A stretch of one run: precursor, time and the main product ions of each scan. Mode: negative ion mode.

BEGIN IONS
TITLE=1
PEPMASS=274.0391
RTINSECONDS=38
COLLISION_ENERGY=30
274.039 100
59.014 4
199.227 4
END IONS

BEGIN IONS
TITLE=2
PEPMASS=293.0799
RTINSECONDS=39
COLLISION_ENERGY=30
96.960 100
59.014 99
193.160 66
250.740 54
END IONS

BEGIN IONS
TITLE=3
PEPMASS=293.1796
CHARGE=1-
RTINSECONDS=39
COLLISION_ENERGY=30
293.179 100
59.014 14
96.960 8
END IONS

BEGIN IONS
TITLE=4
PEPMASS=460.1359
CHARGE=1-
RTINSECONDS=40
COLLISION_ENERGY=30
61.988 100
59.014 9
367.163 9
101.944 7
END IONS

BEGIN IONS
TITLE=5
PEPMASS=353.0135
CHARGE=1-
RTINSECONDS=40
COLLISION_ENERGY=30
299.027 100
92.798 24
72.252 23
166.082 22
111.919 22
63.112 21
63.323 21
77.566 21
END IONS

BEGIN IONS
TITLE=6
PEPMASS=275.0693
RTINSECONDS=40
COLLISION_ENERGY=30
59.014 100
229.088 26
56.942 25
57.080 24
END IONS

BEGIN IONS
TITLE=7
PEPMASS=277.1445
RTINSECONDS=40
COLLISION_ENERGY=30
59.014 100
205.160 79
233.156 75
61.988 52
277.148 51
116.051 42
217.109 39
83.109 34
105.897 33
END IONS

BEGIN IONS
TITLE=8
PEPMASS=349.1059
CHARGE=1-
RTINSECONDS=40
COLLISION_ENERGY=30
59.014 100
61.988 94
300.336 54
311.920 54
145.840 52
114.150 52
END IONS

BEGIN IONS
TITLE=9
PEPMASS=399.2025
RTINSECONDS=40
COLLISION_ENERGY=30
59.014 100
61.988 37
78.928 32
62.014 30
109.968 28
END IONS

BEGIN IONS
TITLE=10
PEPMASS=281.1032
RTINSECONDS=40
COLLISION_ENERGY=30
147.907 100
235.816 95
70.900 92
97.898 86
END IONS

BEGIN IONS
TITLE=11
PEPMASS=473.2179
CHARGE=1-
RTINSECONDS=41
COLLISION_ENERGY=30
59.014 100
END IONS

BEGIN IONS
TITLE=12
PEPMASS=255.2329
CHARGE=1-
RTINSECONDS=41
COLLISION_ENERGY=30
255.232 100
219.845 3
END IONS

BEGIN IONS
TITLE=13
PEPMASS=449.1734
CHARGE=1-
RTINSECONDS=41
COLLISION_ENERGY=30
61.988 100
248.962 47
111.031 46
213.782 40
126.014 38
END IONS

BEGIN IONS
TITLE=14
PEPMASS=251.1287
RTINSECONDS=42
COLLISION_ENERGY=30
61.988 100
251.126 98
243.014 90
106.866 86
END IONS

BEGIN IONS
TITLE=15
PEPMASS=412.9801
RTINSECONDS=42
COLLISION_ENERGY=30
59.014 100
61.988 72
345.697 44
55.976 38
END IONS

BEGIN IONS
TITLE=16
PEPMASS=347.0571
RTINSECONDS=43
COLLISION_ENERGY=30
59.014 100
61.988 22
265.146 20
249.140 20
262.052 16
335.220 15
END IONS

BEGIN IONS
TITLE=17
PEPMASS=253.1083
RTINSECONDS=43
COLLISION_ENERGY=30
209.155 100
171.102 16
160.459 12
66.607 10
END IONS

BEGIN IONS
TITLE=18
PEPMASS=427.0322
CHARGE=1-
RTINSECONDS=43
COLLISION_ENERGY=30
59.014 100
299.027 99
55.035 46
356.857 45
55.032 44
147.923 39
163.158 39
END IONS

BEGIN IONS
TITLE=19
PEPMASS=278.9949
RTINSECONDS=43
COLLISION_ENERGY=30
115.040 100
59.014 57
61.988 45
124.951 38
END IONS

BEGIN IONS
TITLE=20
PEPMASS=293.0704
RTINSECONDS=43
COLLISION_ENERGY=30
293.070 100
59.014 26
208.074 20
61.988 18
151.916 16
79.048 16
END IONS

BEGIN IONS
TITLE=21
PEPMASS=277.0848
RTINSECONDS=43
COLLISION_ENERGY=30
59.014 100
97.029 77
233.154 43
205.161 42
132.055 34
220.050 33
112.074 33
END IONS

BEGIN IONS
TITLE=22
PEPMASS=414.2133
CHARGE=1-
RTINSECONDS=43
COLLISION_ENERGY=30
99.009 100
64.577 21
101.517 21
61.988 18
144.731 16
67.047 16
50.324 15
96.308 15
END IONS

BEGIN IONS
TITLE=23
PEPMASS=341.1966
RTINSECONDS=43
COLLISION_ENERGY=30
61.988 100
59.014 65
94.925 36
201.886 19
306.125 18
264.334 16
92.928 16
274.712 16
106.144 16
259.118 15
END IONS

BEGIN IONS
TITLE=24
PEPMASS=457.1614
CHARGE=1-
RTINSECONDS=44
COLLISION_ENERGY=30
136.040 100
59.014 26
127.891 5
246.002 4
153.072 4
153.980 4
50.008 4
END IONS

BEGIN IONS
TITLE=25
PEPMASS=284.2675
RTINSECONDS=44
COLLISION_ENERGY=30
284.268 100
59.014 58
121.030 10
101.093 9
148.868 8
END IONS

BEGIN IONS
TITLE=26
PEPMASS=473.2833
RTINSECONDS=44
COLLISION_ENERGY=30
59.014 100
473.281 4
END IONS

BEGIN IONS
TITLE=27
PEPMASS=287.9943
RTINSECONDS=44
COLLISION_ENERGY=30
59.014 100
69.014 14
END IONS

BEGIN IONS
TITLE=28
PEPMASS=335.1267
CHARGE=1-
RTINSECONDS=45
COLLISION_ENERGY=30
59.014 100
61.989 69
55.025 45
237.993 42
198.788 38
50.983 35
END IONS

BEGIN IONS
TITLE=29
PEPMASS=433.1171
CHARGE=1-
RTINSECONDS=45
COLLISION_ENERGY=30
59.014 100
351.204 83
284.975 81
99.045 43
185.082 41
87.009 39
113.061 34
243.143 30
121.927 29
END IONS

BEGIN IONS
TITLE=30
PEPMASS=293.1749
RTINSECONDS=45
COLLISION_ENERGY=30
293.178 100
59.014 46
221.156 32
143.093 22
87.953 22
219.961 21
68.970 19
END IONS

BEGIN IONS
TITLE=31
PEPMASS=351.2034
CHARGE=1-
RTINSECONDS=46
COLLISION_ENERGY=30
351.204 100
59.014 10
58.894 4
END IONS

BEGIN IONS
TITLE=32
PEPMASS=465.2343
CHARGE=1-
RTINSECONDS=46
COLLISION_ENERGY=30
465.236 100
333.195 31
221.083 16
121.602 11
82.216 11
51.848 11
151.791 11
END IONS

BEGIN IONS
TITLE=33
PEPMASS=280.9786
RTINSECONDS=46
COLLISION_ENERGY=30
59.014 100
116.973 56
237.112 42
END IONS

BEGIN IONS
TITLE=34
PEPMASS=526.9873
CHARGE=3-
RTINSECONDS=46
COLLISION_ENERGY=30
264.224 100
214.282 92
618.886 92
873.572 89
END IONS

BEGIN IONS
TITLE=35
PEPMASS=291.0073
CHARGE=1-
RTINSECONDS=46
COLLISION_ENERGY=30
59.014 100
127.001 53
247.086 36
141.017 35
183.104 18
50.014 16
136.862 15
163.074 14
END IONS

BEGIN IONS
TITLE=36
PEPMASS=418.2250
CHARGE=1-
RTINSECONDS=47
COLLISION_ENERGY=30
59.014 100
113.955 22
61.956 18
116.136 17
END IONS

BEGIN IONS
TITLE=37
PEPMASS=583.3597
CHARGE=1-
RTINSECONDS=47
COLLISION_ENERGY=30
99.009 100
284.295 4
467.775 3
END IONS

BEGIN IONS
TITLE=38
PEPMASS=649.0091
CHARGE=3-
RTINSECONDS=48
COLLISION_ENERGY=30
174.212 100
489.811 97
356.336 94
192.264 90
489.058 88
200.212 86
END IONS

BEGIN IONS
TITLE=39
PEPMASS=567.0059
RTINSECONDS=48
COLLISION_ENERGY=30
560.221 100
164.740 96
107.051 96
63.799 95
68.001 87
END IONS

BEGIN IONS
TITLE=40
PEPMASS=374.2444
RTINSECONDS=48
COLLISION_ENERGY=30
374.244 100
358.015 47
59.014 40
61.988 14
186.014 13
51.915 12
END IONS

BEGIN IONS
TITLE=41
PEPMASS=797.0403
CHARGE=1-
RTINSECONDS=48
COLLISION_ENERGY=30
269.429 100
418.332 99
126.271 98
100.665 87
267.614 86
113.577 85
180.670 84
388.787 83
274.634 82
END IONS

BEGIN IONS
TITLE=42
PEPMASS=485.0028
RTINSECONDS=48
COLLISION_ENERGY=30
164.072 100
59.014 50
84.879 15
221.083 15
354.405 13
111.149 13
148.875 13
END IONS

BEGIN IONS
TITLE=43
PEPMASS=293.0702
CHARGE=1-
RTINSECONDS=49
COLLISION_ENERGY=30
293.070 100
221.155 21
59.014 19
236.106 15
193.161 14
185.119 11
220.148 10
132.997 8
115.026 8
104.919 7
END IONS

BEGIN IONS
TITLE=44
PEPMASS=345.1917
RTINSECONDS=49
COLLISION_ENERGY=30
59.014 100
87.009 14
340.740 8
END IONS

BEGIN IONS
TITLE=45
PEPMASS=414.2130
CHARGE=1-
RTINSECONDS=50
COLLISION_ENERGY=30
99.009 100
59.014 31
356.495 18
117.478 17
154.648 15
117.488 15
66.356 15
54.309 14
115.753 14
END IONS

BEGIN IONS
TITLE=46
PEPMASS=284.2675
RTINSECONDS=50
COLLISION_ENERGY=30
284.267 100
59.014 85
59.898 9
59.354 9
64.325 8
68.628 7
END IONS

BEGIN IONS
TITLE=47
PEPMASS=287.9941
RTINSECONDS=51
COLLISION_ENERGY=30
59.014 100
117.092 7
227.973 7
80.869 6
END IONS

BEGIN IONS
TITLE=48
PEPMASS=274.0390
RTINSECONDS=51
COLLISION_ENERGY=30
274.040 100
59.014 17
214.080 6
143.021 4
END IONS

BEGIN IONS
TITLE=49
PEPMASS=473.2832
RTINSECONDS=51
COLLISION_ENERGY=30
59.014 100
473.283 4
END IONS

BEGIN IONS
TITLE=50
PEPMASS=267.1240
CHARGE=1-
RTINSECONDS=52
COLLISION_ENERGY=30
185.119 100
59.014 67
126.130 46
117.131 42
END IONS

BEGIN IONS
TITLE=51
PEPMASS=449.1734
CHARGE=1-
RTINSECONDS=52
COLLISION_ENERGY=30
59.014 100
145.051 62
61.988 61
59.010 47
92.110 46
89.103 44
95.097 42
56.026 42
END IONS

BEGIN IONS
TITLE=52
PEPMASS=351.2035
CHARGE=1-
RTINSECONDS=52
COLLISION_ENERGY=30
59.014 100
71.950 61
95.214 52
84.158 48
88.785 47
86.247 44
END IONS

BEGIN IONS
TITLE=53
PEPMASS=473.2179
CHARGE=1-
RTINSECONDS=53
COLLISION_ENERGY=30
59.014 100
END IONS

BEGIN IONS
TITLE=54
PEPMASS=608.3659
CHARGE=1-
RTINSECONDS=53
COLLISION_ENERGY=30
608.367 100
79.343 10
321.316 9
67.298 9
79.586 8
118.434 8
176.852 8
75.192 8
138.214 7
END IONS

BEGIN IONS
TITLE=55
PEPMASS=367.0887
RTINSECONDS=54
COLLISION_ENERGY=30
367.090 100
59.014 46
81.090 16
133.569 15
61.541 14
63.559 14
END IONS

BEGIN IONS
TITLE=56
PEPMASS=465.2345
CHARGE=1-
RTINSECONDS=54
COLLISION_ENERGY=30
465.236 100
87.009 33
61.988 29
59.014 29
115.864 22
END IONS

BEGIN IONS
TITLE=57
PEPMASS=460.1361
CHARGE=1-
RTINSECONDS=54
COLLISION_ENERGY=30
61.988 100
59.014 49
430.323 27
413.677 26
316.867 26
110.118 25
END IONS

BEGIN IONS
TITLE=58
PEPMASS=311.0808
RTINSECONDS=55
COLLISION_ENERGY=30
293.070 100
59.014 8
80.081 3
END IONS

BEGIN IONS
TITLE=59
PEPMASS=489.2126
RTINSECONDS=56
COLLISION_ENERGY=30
59.014 100
280.768 30
92.862 24
END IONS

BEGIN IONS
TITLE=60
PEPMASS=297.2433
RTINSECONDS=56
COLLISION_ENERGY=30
297.244 100
59.014 17
END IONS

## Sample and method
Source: Caenorhabditis elegans
Instrument: Thermo Orbitrap ID-X Tribrid
Genotype: osm-8(dr170) mutant
Material: whole worms (day 1 adults)
Medium: NGM plates with OP50, 51 mM NaCl
Method: negative mode lipidomics, C18
Time: day 1 adult
Sample: sample source: C.Elegans tissue
Title: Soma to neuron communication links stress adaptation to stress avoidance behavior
